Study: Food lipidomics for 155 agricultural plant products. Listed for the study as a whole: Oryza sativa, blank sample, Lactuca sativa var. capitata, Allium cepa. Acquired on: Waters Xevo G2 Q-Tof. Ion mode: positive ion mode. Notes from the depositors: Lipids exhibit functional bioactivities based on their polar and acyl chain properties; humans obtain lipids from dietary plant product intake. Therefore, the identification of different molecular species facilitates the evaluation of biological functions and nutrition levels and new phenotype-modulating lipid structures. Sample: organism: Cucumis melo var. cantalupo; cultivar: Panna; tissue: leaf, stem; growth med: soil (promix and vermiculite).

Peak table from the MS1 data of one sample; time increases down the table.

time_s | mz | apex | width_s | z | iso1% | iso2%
3 | 149.026 | 4.9e2 | 1 | - | - | -
3 | 155.973 | 4.9e2 | 2 | - | - | -
4 | 156.115 | 3.9e2 | 2 | - | - | -
4 | 111.083 | 4.6e2 | 2 | - | - | -
4 | 149.021 | 4.4e2 | 1 | - | - | -
4 | 207.164 | 4.0e2 | 3 | - | - | -
5 | 197.006 | 4.3e2 | 1 | - | - | -
5 | 213.185 | 3.6e2 | 2 | - | - | -
5 | 188.956 | 6.9e2 | 2 | - | - | -
6 | 149.923 | 7.8e2 | 1 | - | - | -
7 | 182.981 | 3.5e2 | 2 | - | - | -
7 | 149.021 | 6.3e2 | 3 | - | - | -
7 | 155.104 | 3.4e2 | 2 | - | - | -
8 | 144.983 | 6.5e2 | 10 | - | - | -
8 | 190.954 | 5.5e2 | 4 | - | - | -
8 | 391.287 | 3.3e2 | 6 | - | - | -
9 | 171.153 | 7.0e2 | 3 | - | - | -
9 | 199.173 | 5.5e2 | 4 | - | - | -
10 | 155.973 | 3.6e2 | 2 | - | - | -
11 | 128.108 | 5.6e2 | 1 | - | - | -
11 | 199.170 | 3.6e2 | 2 | - | - | -
12 | 197.002 | 5.3e2 | 8 | - | - | -
12 | 169.135 | 4.5e2 | 4 | - | - | -
12 | 129.102 | 3.6e2 | 3 | - | - | -
12 | 207.160 | 3.6e2 | 3 | - | - | -
12 | 190.959 | 9.9e2 | 5 | - | - | -
13 | 170.129 | 7.7e2 | 6 | - | - | -
13 | 170.125 | 9.6e2 | 2 | - | - | -
13 | 149.931 | 1.1e3 | 2 | - | - | -
14 | 381.078 | 1.3e3 | 3 | - | - | -
14 | 811.143 | 5.0e2 | 3 | - | - | -
14 | 787.207 | 1.7e3 | 5 | - | - | -
14 | 247.043 | 1.2e3 | 2 | - | - | -
14 | 219.028 | 9.2e2 | 4 | - | - | -
14 | 431.107 | 7.8e2 | 3 | - | - | -
14 | 441.139 | 5.6e2 | 5 | - | - | -
14 | 649.116 | 5.0e2 | 6 | - | - | -
14 | 634.128 | 4.9e2 | 2 | - | - | -
14 | 779.162 | 1.1e3 | 3 | - | - | -
14 | 335.109 | 6.4e2 | 4 | - | - | -
14 | 613.176 | 6.0e2 | 5 | - | - | -
14 | 241.205 | 4.0e2 | 3 | - | - | -
15 | 203.115 | 1.4e3 | 4 | - | - | -
15 | 170.066 | 1.2e3 | 5 | - | - | -
15 | 771.206 | 1.1e3 | 6 | - | - | -
15 | 795.155 | 1.1e3 | 2 | 1 | 35 | -
15 | 233.080 | 1.1e3 | 4 | - | - | -
15 | 771.234 | 8.8e2 | 4 | - | - | -
15 | 317.107 | 5.2e2 | 4 | - | - | -
15 | 165.052 | 4.6e2 | 3 | - | - | -
15 | 647.221 | 4.6e2 | 4 | - | - | -
15 | 189.160 | 3.7e2 | 2 | - | - | -
15 | 125.109 | 3.5e2 | 4 | - | - | -
15 | 547.221 | 3.5e2 | 5 | - | - | -
16 | 104.107 | 1.5e3 | 4 | - | - | -
16 | 176.011 | 1.3e3 | 3 | - | - | -
16 | 189.099 | 1.1e3 | 3 | - | - | -
16 | 742.196 | 9.5e2 | 4 | - | - | -
16 | 185.085 | 6.0e2 | 5 | - | - | -
16 | 203.141 | 5.7e2 | 5 | - | - | -
16 | 239.152 | 5.5e2 | 5 | - | - | -
16 | 708.380 | 4.1e2 | 5 | - | - | -
16 | 277.100 | 3.9e2 | 4 | - | - | -
16 | 139.915 | 3.7e2 | 3 | - | - | -
16 | 151.036 | 3.4e2 | 4 | - | - | -
16 | 343.124 | 1.5e3 | 3 | - | - | -
16 | 151.097 | 1.2e3 | 3 | - | - | -
16 | 195.125 | 1.2e3 | 5 | - | - | -
16 | 130.161 | 9.8e2 | 4 | - | - | -
16 | 177.056 | 6.9e2 | 6 | - | - | -
16 | 788.209 | 5.8e2 | 7 | - | - | -
16 | 170.082 | 5.2e2 | 4 | - | - | -
16 | 319.117 | 5.2e2 | 4 | - | - | -
16 | 359.108 | 5.1e2 | 5 | - | - | -
16 | 173.078 | 3.4e2 | 4 | - | - | -
17 | 305.062 | 7.5e2 | 4 | - | - | -
17 | 325.098 | 6.4e2 | 5 | - | - | -
17 | 441.163 | 5.8e2 | 4 | - | - | -
17 | 135.102 | 5.4e2 | 4 | - | - | -
18 | 200.074 | 1.2e3 | 2 | - | - | -
18 | 327.204 | 6.0e2 | 6 | - | - | -
18 | 345.128 | 5.2e2 | 4 | - | - | -
18 | 224.076 | 5.0e2 | 5 | - | - | -
18 | 143.118 | 4.7e2 | 4 | - | - | -
18 | 260.019 | 4.6e2 | 4 | - | - | -
18 | 199.170 | 4.1e2 | 5 | - | - | -
18 | 772.221 | 4.0e2 | 5 | - | - | -
18 | 231.096 | 3.9e2 | 3 | - | - | -
18 | 183.097 | 3.8e2 | 5 | - | - | -
18 | 317.092 | 6.3e2 | 2 | - | - | -
18 | 251.182 | 3.9e2 | 4 | - | - | -
18 | 333.147 | 3.3e2 | 2 | - | - | -
18 | 371.148 | 1.1e3 | 4 | - | - | -
18 | 235.080 | 1.0e3 | 4 | - | - | -
18 | 779.188 | 9.3e2 | 1 | - | - | -
18 | 207.055 | 7.5e2 | 4 | - | - | -
18 | 172.134 | 7.5e2 | 4 | - | - | -
18 | 201.148 | 6.9e2 | 2 | - | - | -
18 | 207.134 | 6.4e2 | 4 | - | - | -
18 | 143.034 | 5.3e2 | 3 | - | - | -
